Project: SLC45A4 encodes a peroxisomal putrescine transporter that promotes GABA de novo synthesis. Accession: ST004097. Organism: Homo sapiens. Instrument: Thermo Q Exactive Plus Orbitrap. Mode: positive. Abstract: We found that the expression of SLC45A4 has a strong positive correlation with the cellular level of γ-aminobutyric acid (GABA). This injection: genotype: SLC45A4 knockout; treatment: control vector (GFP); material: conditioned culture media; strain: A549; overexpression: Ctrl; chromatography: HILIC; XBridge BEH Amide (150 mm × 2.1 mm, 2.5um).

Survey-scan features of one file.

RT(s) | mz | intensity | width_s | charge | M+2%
273 | 182.102 | 3.7e4 | 4 | - | -
274 | 570.940 | 1.3e5 | 9 | - | -
274 | 581.918 | 9.3e4 | 7 | - | -
274 | 605.866 | 5.5e4 | 6 | - | -
274 | 478.860 | 5.2e4 | 6 | - | -
274 | 584.917 | 4.7e4 | 4 | - | -
274 | 324.274 | 3.9e4 | 3 | - | -
274 | 588.959 | 1.5e5 | 8 | - | -
274 | 350.327 | 5.5e4 | 202 | - | -
274 | 574.941 | 5.4e4 | 6 | - | -
275 | 379.070 | 7.3e4 | 9 | - | -
276 | 573.936 | 1.8e5 | 7 | - | -
276 | 289.100 | 5.7e4 | 7 | - | -
276 | 619.882 | 5.3e4 | 4 | - | -
276 | 567.941 | 5.0e4 | 7 | - | -
276 | 601.922 | 3.9e4 | 5 | - | -
276 | 595.935 | 1.4e5 | 5 | - | -
276 | 293.196 | 4.7e4 | 184 | - | -
276 | 323.197 | 3.9e4 | 22 | - | -
276 | 218.139 | 5.3e4 | 12 | - | -
276 | 304.285 | 3.8e4 | 12 | - | -
277 | 606.870 | 4.5e4 | 11 | - | -
277 | 262.113 | 4.2e4 | 12 | - | -
277 | 341.252 | 3.9e4 | 9 | - | -
277 | 119.086 | 4.5e4 | 177 | - | -
277 | 595.913 | 4.4e4 | 9 | - | -
277 | 415.278 | 4.3e4 | 8 | - | -
277 | 210.185 | 4.2e4 | 4 | - | -
277 | 140.045 | 4.2e4 | 88 | - | -
277 | 576.910 | 1.8e5 | 10 | - | -
277 | 612.941 | 6.6e4 | 9 | - | -
277 | 598.912 | 6.2e4 | 10 | - | -
277 | 550.915 | 6.0e4 | 8 | - | -
277 | 555.890 | 4.7e4 | 6 | - | -
278 | 160.097 | 6.0e4 | 19 | - | -
278 | 126.091 | 4.1e4 | 7 | - | -
281 | 191.091 | 3.7e4 | 8 | - | -
283 | 242.100 | 1.2e5 | 11 | - | -
283 | 496.304 | 4.0e4 | 9 | - | -
284 | 104.053 | 1.4e5 | 17 | - | -
284 | 220.118 | 1.7e5 | 9 | - | -
284 | 226.129 | 1.6e5 | 10 | - | -
286 | 102.038 | 1.1e5 | 17 | - | -
286 | 146.118 | 5.3e4 | 22 | - | -
286 | 148.043 | 7.6e4 | 17 | - | -
286 | 397.080 | 7.2e4 | 8 | - | -
286 | 309.126 | 5.9e4 | 10 | - | -
287 | 307.111 | 8.3e4 | 9 | - | -
287 | 187.058 | 1.0e5 | 35 | - | -
288 | 355.122 | 3.8e4 | 6 | - | -
290 | 227.991 | 5.7e4 | 21 | - | -
290 | 555.890 | 4.3e4 | 2 | - | -
290 | 539.882 | 4.2e4 | 5 | - | -
290 | 341.252 | 3.8e4 | 32 | - | -
290 | 606.871 | 3.8e4 | 5 | - | -
293 | 133.983 | 1.9e5 | 55 | - | -
293 | 141.041 | 9.0e4 | 66 | - | -
295 | 140.068 | 5.2e4 | 21 | - | -
296 | 199.073 | 4.3e4 | 26 | - | -
296 | 259.105 | 5.2e4 | 48 | - | -
297 | 254.005 | 1.5e5 | 121 | - | -
297 | 401.207 | 1.1e5 | 68 | - | -
298 | 287.100 | 4.8e4 | 39 | - | -
298 | 105.104 | 4.2e4 | 6 | - | -
299 | 595.935 | 5.3e4 | 7 | - | -
299 | 496.304 | 4.3e4 | 11 | - | -
299 | 598.913 | 4.1e4 | 2 | - | -
299 | 570.940 | 5.9e4 | 2 | - | -
299 | 615.941 | 3.8e4 | 2 | - | -
299 | 301.056 | 4.7e4 | 37 | - | -
300 | 264.060 | 8.8e4 | 44 | - | -
300 | 240.196 | 4.1e4 | 15 | - | -
300 | 269.016 | 1.3e5 | 119 | - | -
302 | 402.117 | 6.1e4 | 43 | - | -
302 | 363.228 | 4.6e4 | 52 | - | -
302 | 279.074 | 6.5e4 | 44 | - | -
303 | 230.989 | 1.1e5 | 51 | - | -
304 | 138.068 | 4.1e4 | 5 | - | -
304 | 247.034 | 9.7e4 | 44 | - | -
305 | 289.293 | 4.2e4 | 46 | - | -
305 | 249.050 | 1.5e5 | 48 | - | -
305 | 403.101 | 3.7e4 | 23 | - | -
308 | 129.018 | 4.3e4 | 39 | - | -
309 | 195.186 | 3.9e4 | 37 | - | -
309 | 233.005 | 4.1e4 | 29 | - | -
309 | 250.058 | 3.7e4 | 47 | - | -
310 | 182.102 | 6.8e4 | 5 | - | -
310 | 228.196 | 5.8e4 | 37 | - | -
310 | 165.076 | 3.7e4 | 4 | - | -
310 | 232.023 | 6.6e4 | 43 | - | -
310 | 230.248 | 6.0e4 | 17 | - | -
310 | 369.223 | 4.6e4 | 51 | - | -
311 | 304.285 | 5.6e4 | 30 | - | -
311 | 163.983 | 4.3e4 | 48 | - | -
311 | 138.067 | 3.9e4 | 16 | - | -
311 | 227.991 | 5.0e4 | 6 | - | -
311 | 243.083 | 4.0e4 | 42 | - | -
312 | 91.055 | 4.7e4 | 19 | - | -
312 | 237.169 | 4.4e4 | 13 | - | -
312 | 268.175 | 3.8e4 | 28 | - | -
312 | 198.149 | 3.8e4 | 26 | - | -
312 | 267.172 | 3.8e4 | 30 | - | -
312 | 182.978 | 1.9e5 | 123 | - | -
312 | 327.141 | 5.7e4 | 9 | - | -
312 | 322.186 | 4.2e4 | 14 | - | -
313 | 268.212 | 3.8e4 | 7 | - | -
313 | 166.098 | 6.1e4 | 93 | - | -
313 | 160.062 | 5.7e4 | 29 | - | -
313 | 636.417 | 8.4e4 | 5 | - | -
313 | 326.217 | 4.3e4 | 12 | - | -
313 | 172.097 | 3.9e4 | 23 | - | -
314 | 101.071 | 1.6e5 | 55 | - | -
314 | 437.291 | 9.9e4 | 7 | 2 | -
314 | 415.278 | 9.7e4 | 7 | 2 | -
314 | 459.304 | 8.8e4 | 7 | 2 | -
314 | 548.364 | 8.7e4 | 8 | - | -
314 | 226.034 | 8.4e4 | 29 | - | -
314 | 123.044 | 8.4e4 | 14 | - | -
314 | 393.264 | 7.9e4 | 8 | - | -
314 | 481.317 | 6.1e4 | 9 | - | -
314 | 724.469 | 4.4e4 | 6 | - | -
314 | 227.187 | 3.9e4 | 10 | - | -
314 | 168.138 | 3.7e4 | 17 | - | -
314 | 90.092 | 9.5e4 | 57 | - | -
314 | 592.390 | 8.4e4 | 8 | - | -
314 | 504.338 | 7.9e4 | 11 | - | -
314 | 169.170 | 6.1e4 | 9 | - | -
314 | 368.254 | 3.7e4 | 4 | - | -
314 | 263.160 | 1.6e5 | 12 | - | -
314 | 219.134 | 1.4e5 | 15 | - | -
314 | 307.186 | 1.2e5 | 11 | - | -
314 | 460.312 | 8.6e4 | 10 | - | -
314 | 351.213 | 8.6e4 | 11 | - | -
314 | 680.442 | 6.0e4 | 9 | - | -
314 | 194.997 | 5.7e4 | 20 | - | -
314 | 332.183 | 5.0e4 | 4 | - | -
314 | 395.239 | 4.9e4 | 10 | - | -
314 | 355.233 | 4.4e4 | 7 | - | -
314 | 179.128 | 3.7e4 | 14 | - | -
315 | 267.180 | 5.0e4 | 20 | - | -
315 | 147.044 | 4.4e4 | 11 | - | -
315 | 138.055 | 1.5e5 | 11 | - | -
315 | 174.149 | 5.2e4 | 9 | - | -
315 | 193.002 | 1.5e5 | 29 | - | -
315 | 328.212 | 8.8e4 | 6 | - | -
315 | 416.286 | 6.6e4 | 14 | - | -
315 | 226.165 | 4.8e4 | 81 | - | -
316 | 297.217 | 1.3e5 | 6 | - | -
316 | 520.333 | 1.1e5 | 11 | - | -
316 | 564.360 | 7.8e4 | 9 | - | -
316 | 207.018 | 7.6e4 | 17 | - | -
316 | 214.984 | 5.4e4 | 9 | - | -
316 | 503.330 | 5.2e4 | 6 | - | -
316 | 209.138 | 4.7e4 | 125 | - | -
316 | 433.284 | 4.2e4 | 7 | - | -
316 | 652.411 | 3.9e4 | 6 | - | -
316 | 208.935 | 5.8e4 | 27 | - | -
316 | 178.986 | 5.7e4 | 30 | - | -
316 | 241.116 | 4.8e4 | 27 | - | -
317 | 200.968 | 4.0e4 | 17 | - | -
317 | 604.354 | 3.7e4 | 4 | - | -
317 | 694.422 | 9.6e4 | 10 | 2 | -
317 | 185.165 | 8.3e4 | 14 | - | -
317 | 608.386 | 6.1e4 | 9 | - | -
317 | 205.033 | 5.0e4 | 28 | - | -
317 | 138.030 | 4.9e4 | 71 | - | -
317 | 253.175 | 4.1e4 | 7 | - | -
318 | 650.898 | 7.8e4 | 11 | 2 | -
318 | 716.435 | 6.8e4 | 11 | 2 | -
318 | 282.119 | 6.2e4 | 13 | - | -
318 | 344.207 | 5.1e4 | 11 | - | -
318 | 430.265 | 5.0e4 | 29 | - | -
318 | 119.049 | 4.7e4 | 13 | - | -
318 | 738.448 | 4.3e4 | 8 | - | -
318 | 289.162 | 4.0e4 | 13 | - | -
318 | 606.370 | 1.6e5 | 11 | 2 | -
318 | 476.307 | 1.5e5 | 12 | - | -
318 | 540.330 | 1.3e5 | 12 | - | -
318 | 672.409 | 1.2e5 | 9 | 2 | -
318 | 163.100 | 7.6e4 | 11 | - | -
318 | 345.231 | 7.0e4 | 18 | - | -
318 | 562.343 | 1.7e5 | 11 | 2 | -
318 | 628.383 | 1.4e5 | 10 | 2 | -
318 | 203.995 | 4.1e4 | 38 | - | -
318 | 186.953 | 3.7e4 | 16 | - | -
319 | 474.291 | 8.7e4 | 17 | - | -
319 | 94.066 | 4.5e4 | 51 | - | -
319 | 226.045 | 3.8e4 | 6 | - | -
319 | 584.357 | 1.6e5 | 11 | 2 | -
319 | 240.180 | 5.2e4 | 47 | - | -
320 | 305.158 | 5.8e4 | 20 | - | -
320 | 650.396 | 1.4e5 | 10 | - | -
320 | 540.832 | 6.9e4 | 13 | - | -
320 | 452.278 | 5.1e4 | 10 | - | -
320 | 183.160 | 4.9e4 | 26 | - | -
320 | 563.346 | 4.6e4 | 7 | - | -
320 | 107.967 | 1.4e5 | 65 | - | -
320 | 518.317 | 1.4e5 | 14 | - | -
321 | 323.197 | 4.9e4 | 29 | - | -
321 | 80.948 | 4.0e4 | 22 | - | -
